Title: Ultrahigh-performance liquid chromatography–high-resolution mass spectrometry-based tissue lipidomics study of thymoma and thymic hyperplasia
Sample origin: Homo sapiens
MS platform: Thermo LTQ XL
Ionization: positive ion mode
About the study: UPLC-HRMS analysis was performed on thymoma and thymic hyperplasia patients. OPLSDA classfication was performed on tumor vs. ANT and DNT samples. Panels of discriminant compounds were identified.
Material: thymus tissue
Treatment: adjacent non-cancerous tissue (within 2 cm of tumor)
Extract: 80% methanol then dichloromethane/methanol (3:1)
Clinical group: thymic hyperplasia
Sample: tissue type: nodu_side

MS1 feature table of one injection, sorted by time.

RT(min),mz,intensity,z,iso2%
10.70,198.079,2.9e4,-,-
10.70,772.604,1.7e4,-,-
10.72,788.657,3.5e4,-,-
10.72,729.599,2.1e4,-,-
10.72,766.611,1.4e4,-,-
10.72,762.499,1.3e4,-,-
10.73,760.622,2.2e4,-,-
10.73,759.575,1.9e4,-,-
10.73,785.586,1.8e4,-,-
10.73,800.554,1.5e4,1,-
10.75,770.622,2.3e4,-,-
10.75,826.630,1.6e4,-,-
10.75,182.142,1.5e4,-,-
10.75,746.560,1.3e4,-,-
10.76,758.606,5.7e4,1,36
10.76,190.653,1.5e4,-,-
10.76,788.718,1.3e4,-,-
10.78,762.634,9.0e4,1,-
10.78,728.594,7.5e4,1,-
10.78,762.576,6.4e4,1,-
10.78,762.570,5.2e4,-,-
10.78,759.675,3.8e4,1,-
10.78,789.594,3.3e4,-,-
10.78,729.541,3.1e4,-,-
10.78,729.533,2.6e4,-,-
10.78,804.573,1.6e4,1,-
10.78,752.597,1.6e4,-,-
10.78,762.514,1.4e4,-,-
10.78,762.687,1.3e4,-,-
10.78,759.689,1.1e4,-,-
10.79,728.626,3.3e4,1,-
10.79,198.084,3.1e4,-,-
10.79,762.537,3.0e4,1,-
10.79,728.505,2.8e4,1,-
10.79,762.674,2.8e4,1,-
10.79,762.657,2.7e4,1,-
10.79,762.527,2.3e4,-,-
10.79,728.636,1.8e4,-,-
10.79,759.709,1.7e4,-,-
10.79,729.506,1.4e4,-,-
10.79,728.683,1.1e4,-,-
10.81,728.611,2.3e4,1,-
10.81,781.617,2.0e4,-,-
10.81,728.459,1.3e4,-,-
10.82,728.519,2.8e4,1,-
10.82,763.562,1.3e4,-,-
10.82,728.643,1.3e4,-,-
10.84,754.576,9.3e4,-,-
10.84,728.532,5.6e4,-,-
10.84,728.597,4.8e4,-,-
10.84,763.573,2.4e4,-,-
10.84,763.645,1.8e4,-,-
10.84,760.680,1.4e4,-,-
10.84,728.657,1.1e4,-,-
10.85,864.646,7.4e4,1,19
10.85,788.573,6.5e4,-,-
10.85,789.584,5.7e4,-,-
10.85,766.574,3.9e4,1,-
10.85,759.664,3.8e4,-,-
10.85,759.586,2.0e4,-,-
10.85,199.947,1.5e4,-,-
10.85,811.741,1.4e4,-,-
10.85,799.796,1.3e4,-,-
10.85,752.598,1.2e4,-,-
10.85,814.574,1.2e4,-,-
10.85,966.383,1.1e4,-,-
10.87,785.594,2.0e4,-,-
10.87,788.433,1.4e4,-,-
10.88,762.640,5.0e4,-,-
10.88,789.703,1.6e4,-,-
10.88,788.415,1.4e4,1,-
10.88,798.606,1.2e4,-,-
10.88,788.364,1.1e4,-,-
10.90,198.083,3.4e4,-,-
10.91,788.678,5.0e4,1,-
10.91,811.631,3.8e4,-,-
10.91,788.519,3.0e4,-,-
10.91,788.488,2.5e4,1,-
10.91,788.740,2.4e4,1,-
10.91,199.953,2.2e4,-,-
10.91,197.407,1.5e4,-,-
10.91,811.554,1.2e4,-,-
10.93,198.081,3.7e4,-,-
10.93,429.514,1.6e4,-,-
10.93,789.736,1.6e4,-,-
10.93,710.542,1.4e4,-,-
10.93,881.630,1.3e4,-,-
10.93,202.920,1.3e4,-,-
10.93,966.402,1.2e4,-,-
10.93,338.334,1.1e4,-,-
10.94,197.157,3.1e4,1,-
10.94,273.494,1.6e4,-,-
10.94,788.388,1.4e4,3,-
10.94,788.323,1.2e4,2,-
10.94,788.859,1.2e4,-,-
10.94,788.377,1.2e4,2,-
10.94,251.144,1.1e4,-,-
10.96,789.669,3.6e4,-,-
10.96,789.708,2.1e4,-,-
10.96,834.651,1.6e4,-,-
10.96,1171.954,1.3e4,-,-
10.97,788.691,5.9e4,1,-
10.97,593.569,2.6e4,1,-
10.97,791.643,2.5e4,-,-
10.97,788.493,2.5e4,1,-
10.97,199.950,2.5e4,-,-
10.97,788.869,1.1e4,-,-
10.97,788.397,1.1e4,2,-
10.99,788.524,3.8e4,-,-
10.99,826.569,3.2e4,1,-
10.99,811.745,2.1e4,1,-
10.99,789.727,1.7e4,-,-
10.99,811.569,1.3e4,-,-
10.99,799.792,1.1e4,-,-
11.00,811.640,5.3e4,-,-
11.00,811.708,5.1e4,1,18
11.00,814.692,1.9e4,-,-
11.00,790.538,1.7e4,-,-
11.00,752.584,1.6e4,-,-
11.00,811.726,1.6e4,1,-
11.00,788.301,1.1e4,-,-
11.02,811.697,6.6e4,-,-
11.02,785.683,3.2e4,-,-
11.02,384.336,1.2e4,-,-
11.03,592.566,7.8e4,-,-
11.03,796.604,2.5e4,-,-
11.03,788.437,1.5e4,-,-
11.05,734.605,3.3e4,1,-
11.05,789.574,2.9e4,-,-
11.05,833.648,2.6e4,-,-
11.05,785.610,1.3e4,-,-
11.06,789.531,1.8e4,-,-
11.06,618.581,1.6e4,1,-
11.06,1172.958,1.4e4,-,-
11.08,788.676,4.3e4,1,-
11.08,811.629,2.2e4,-,-
11.08,811.730,1.5e4,-,-
11.09,798.636,6.2e4,1,15
11.09,788.700,2.3e4,-,-
11.09,970.717,1.6e4,1,-
11.11,788.495,1.8e4,-,-
11.11,812.598,1.4e4,-,-
11.12,807.634,1.3e4,1,-
11.14,199.952,1.5e4,-,-
11.14,638.561,1.2e4,-,-
11.15,132.102,8.6e4,-,-
11.15,789.549,3.6e4,-,-
11.15,791.580,1.9e4,-,-
11.15,338.329,1.4e4,-,-
11.15,789.574,1.4e4,-,-
11.15,762.526,1.3e4,-,-
11.15,730.584,1.3e4,-,-
11.15,785.630,1.2e4,-,-
11.17,716.559,2.5e4,1,-
11.17,657.485,1.2e4,-,-
11.18,644.597,5.6e4,1,-
11.18,785.698,1.6e4,1,-
11.18,731.581,1.3e4,-,-
11.18,814.600,1.1e4,-,-
11.20,788.549,7.2e4,-,-
11.22,890.661,1.7e4,1,-
11.23,813.694,1.9e4,-,-
11.23,786.681,1.1e4,-,-
11.26,199.946,1.6e4,-,-
11.28,825.654,1.5e4,-,-
11.28,780.577,1.3e4,-,-
11.31,817.639,2.3e4,-,-
11.32,789.553,3.1e4,-,-
11.34,824.651,2.6e4,-,-
11.35,837.682,3.0e4,-,-
11.35,822.635,2.5e4,-,-
11.35,728.535,1.8e4,1,-
11.35,760.621,1.8e4,-,-
11.35,762.576,1.5e4,1,-
11.35,199.951,1.5e4,-,-
11.35,762.643,1.3e4,1,-
11.35,759.663,1.1e4,-,-
11.37,841.649,3.7e4,-,-
11.37,789.592,2.3e4,-,-
11.40,384.336,1.8e4,1,-
11.42,384.358,1.9e4,-,-
11.43,840.646,7.3e4,-,-
11.43,788.685,1.6e4,-,-
11.45,811.637,1.5e4,-,-
11.45,759.609,1.2e4,-,-
11.45,842.652,1.1e4,-,-
11.45,338.332,1.1e4,-,-
11.48,750.546,1.7e4,-,-
11.49,788.648,3.8e4,-,-
11.49,789.581,1.3e4,-,-
11.51,788.702,1.2e4,-,-
11.51,788.530,1.2e4,-,-
11.52,199.949,1.3e4,-,-
11.52,720.554,1.3e4,-,-
11.54,610.624,3.7e4,-,-
11.54,813.693,1.4e4,-,-
11.59,611.627,1.5e4,-,-
11.59,788.690,1.2e4,-,-
11.60,788.652,3.6e4,1,-
11.60,198.073,2.0e4,-,-
11.60,838.685,1.6e4,-,-
11.60,199.950,1.5e4,-,-
11.60,788.667,1.4e4,-,-
11.62,766.574,3.4e4,-,-
11.62,789.555,1.9e4,-,-
11.63,384.339,1.9e4,-,-
11.65,716.559,9.0e4,-,-
11.65,384.336,2.1e4,-,-
11.66,767.577,1.5e4,-,-
11.68,776.616,4.0e4,1,-
11.68,822.598,3.1e4,1,-
11.70,773.589,5.6e4,1,-
11.70,717.562,3.8e4,1,-
11.70,198.070,2.0e4,-,-
11.71,746.533,2.3e4,-,-
11.71,746.617,1.8e4,-,-
11.71,760.658,1.1e4,-,-
11.74,199.952,1.5e4,-,-
11.76,756.634,2.2e4,1,-
11.76,384.358,2.1e4,1,-
11.79,605.540,1.2e4,1,-
11.79,790.643,1.2e4,-,-
11.80,198.076,2.2e4,-,-
11.80,746.639,1.1e4,-,-
11.82,788.658,3.5e4,1,16
11.82,605.522,2.6e4,1,-
11.82,788.595,2.4e4,-,-
11.82,746.547,2.2e4,1,-
11.82,199.948,1.3e4,-,-
11.84,789.589,1.1e4,-,-
11.85,787.668,4.4e4,-,-
11.85,605.527,2.5e4,1,-
11.85,199.946,1.2e4,-,-
11.90,808.665,2.9e4,1,-
11.91,605.513,1.5e4,-,-
11.95,789.665,1.2e4,-,-
11.96,824.651,3.2e4,1,20
11.96,198.078,1.5e4,-,-
11.98,782.650,1.4e4,1,-
11.98,788.594,1.4e4,-,-
12.01,762.656,3.3e4,-,-
12.06,198.079,1.4e4,-,-
12.07,384.336,2.7e4,1,-
12.07,429.396,1.2e4,-,-
12.07,429.391,1.1e4,-,-
12.11,761.654,9.5e4,-,-
12.14,113.107,1.6e4,-,-
12.17,848.651,2.0e4,-,-
12.19,798.600,1.7e4,-,-
12.23,804.589,1.6e4,-,-
12.27,776.616,2.5e4,-,-
12.28,742.574,2.0e4,-,-
12.31,831.695,1.0e5,1,-
12.33,198.075,1.4e4,-,-
12.38,822.635,2.2e4,-,-
12.38,384.336,2.1e4,-,-
12.38,833.700,1.1e4,-,-
12.38,788.668,1.1e4,-,-
12.39,774.628,4.5e4,-,-
12.39,777.619,1.4e4,-,-
12.41,198.076,1.5e4,-,-
12.41,429.416,1.1e4,-,-
12.44,802.631,4.3e4,-,-
12.52,803.634,2.1e4,-,-
12.54,825.682,2.3e4,1,17
12.56,874.667,1.2e4,-,-
12.57,384.337,1.9e4,-,-
12.60,866.662,2.6e4,-,-
12.62,508.508,1.2e4,1,-
12.65,867.664,1.4e4,1,-
12.70,177.034,1.0e5,-,-
12.72,198.079,1.3e4,-,-
12.73,332.331,1.1e4,-,-
12.75,850.667,5.4e4,1,15
12.75,829.677,1.8e4,1,-
12.77,138.055,8.0e4,-,-
12.77,103.123,3.0e4,-,-
12.77,198.075,1.2e4,-,-
12.80,691.606,1.3e4,-,-
12.85,667.526,1.3e4,1,-
12.85,683.500,1.1e4,-,-
12.86,690.603,2.6e4,-,-
12.90,775.641,1.0e5,-,-
12.90,664.577,1.3e4,-,-
12.91,640.587,5.0e4,1,-
12.91,782.606,4.5e4,1,13
12.91,617.511,4.0e4,1,12
12.91,825.655,3.1e4,1,-
12.91,633.485,2.4e4,1,-
12.91,184.073,2.0e4,-,-
12.91,198.080,1.2e4,-,-
12.93,174.160,7.8e4,-,-
12.95,776.643,1.7e4,-,-
12.96,384.337,3.2e4,1,-
12.96,130.159,1.9e4,-,-
12.98,824.652,6.8e4,-,-
13.01,111.091,1.5e4,-,-
13.03,798.635,3.3e4,1,-
13.08,167.013,9.0e4,-,-
13.09,666.603,3.7e4,-,-
13.09,807.608,2.2e4,-,-
13.09,643.526,2.1e4,1,-
13.09,429.417,1.4e4,-,-
13.09,552.571,1.2e4,1,-
13.09,704.559,1.1e4,-,-
13.14,186.044,1.0e5,1,-
13.14,876.684,8.4e4,1,-
13.14,806.605,5.1e4,-,-
13.14,659.501,1.8e4,-,-
13.16,667.606,1.6e4,-,-
13.18,422.303,7.2e4,1,-
13.19,338.332,1.1e4,-,-
13.21,384.336,2.1e4,-,-
13.24,228.196,4.3e4,1,-
13.24,1134.786,1.8e4,1,27
13.26,122.096,1.9e4,-,-
13.27,730.557,2.1e4,-,-
13.27,330.337,1.6e4,-,-
13.29,730.605,1.6e4,1,-
13.31,961.926,2.1e4,-,-
13.31,198.079,1.2e4,-,-
13.35,623.645,4.0e4,1,-
13.37,826.667,2.5e4,1,-
13.39,250.956,2.4e4,-,-
13.39,708.511,1.6e4,-,-
13.40,304.300,2.5e4,-,-
13.40,384.337,2.0e4,-,-
13.42,457.436,1.7e4,-,-
13.45,427.389,1.3e4,-,-
13.47,125.986,3.1e4,-,-
13.47,443.395,2.1e4,-,-
13.47,832.620,1.7e4,1,-
13.50,274.275,4.3e4,-,-
13.50,125.107,2.0e4,-,-
13.52,174.160,8.5e4,-,-
13.52,436.341,2.0e4,-,-
13.57,800.655,2.7e4,-,-
13.57,431.411,2.2e4,-,-
13.57,104.107,1.6e4,-,-
13.63,630.618,2.1e4,1,-
13.65,801.656,1.3e4,-,-
13.67,813.760,2.6e4,-,-
13.70,813.560,1.9e4,-,-
13.70,951.636,1.1e4,-,-
13.71,198.082,1.7e4,-,-
13.74,813.744,4.7e4,-,-
13.74,782.608,4.4e4,1,15
13.74,826.162,2.1e4,1,-
13.74,813.522,1.9e4,2,-
13.74,814.827,1.2e4,-,-
13.76,813.620,6.7e4,1,14
13.76,426.319,3.6e4,2,-
13.76,813.772,3.4e4,1,31
13.76,814.845,1.2e4,-,-
13.76,813.363,1.2e4,-,-
13.76,813.944,1.1e4,1,58
13.78,814.761,3.7e4,1,-
13.78,852.682,3.5e4,1,18
13.78,203.549,1.3e4,-,-
13.78,812.688,1.3e4,-,-
13.79,883.646,4.5e4,-,-
13.79,203.424,2.9e4,2,-
13.79,851.638,2.9e4,1,18
13.79,198.079,2.3e4,-,-
13.79,897.635,2.0e4,-,-
13.79,813.455,1.5e4,3,-
13.79,813.440,1.4e4,3,-
13.79,203.675,1.3e4,-,-
13.81,813.476,1.9e4,3,-
13.81,832.655,1.7e4,2,-
13.81,813.931,1.2e4,1,-
13.82,825.660,2.2e4,-,-
13.82,813.541,1.9e4,3,-
13.84,972.734,6.6e4,1,16
13.84,813.808,3.0e4,1,-
13.84,813.554,2.5e4,-,-
13.84,816.711,2.5e4,-,-
13.84,884.649,2.2e4,1,-
13.84,813.826,2.1e4,-,-
13.84,814.810,1.7e4,-,-
13.84,813.411,1.1e4,2,-
13.85,817.668,1.5e4,-,-
13.87,813.612,4.1e4,-,-
13.87,732.592,2.1e4,1,-
13.87,814.568,1.6e4,-,-
13.88,817.693,2.9e4,-,-
13.90,826.678,2.1e4,-,-
13.90,813.525,1.6e4,3,-
13.91,787.704,5.8e4,1,-
13.91,818.652,2.7e4,-,-
13.93,892.677,3.2e4,-,-
13.93,199.951,1.6e4,-,-
13.93,788.733,1.3e4,-,-
13.93,669.598,1.1e4,-,-
13.95,647.458,3.7e4,1,-
13.95,594.581,2.7e4,1,-
13.95,199.954,1.7e4,-,-
13.95,196.920,1.7e4,-,-
13.95,825.621,1.6e4,1,-
13.95,338.331,1.5e4,-,-
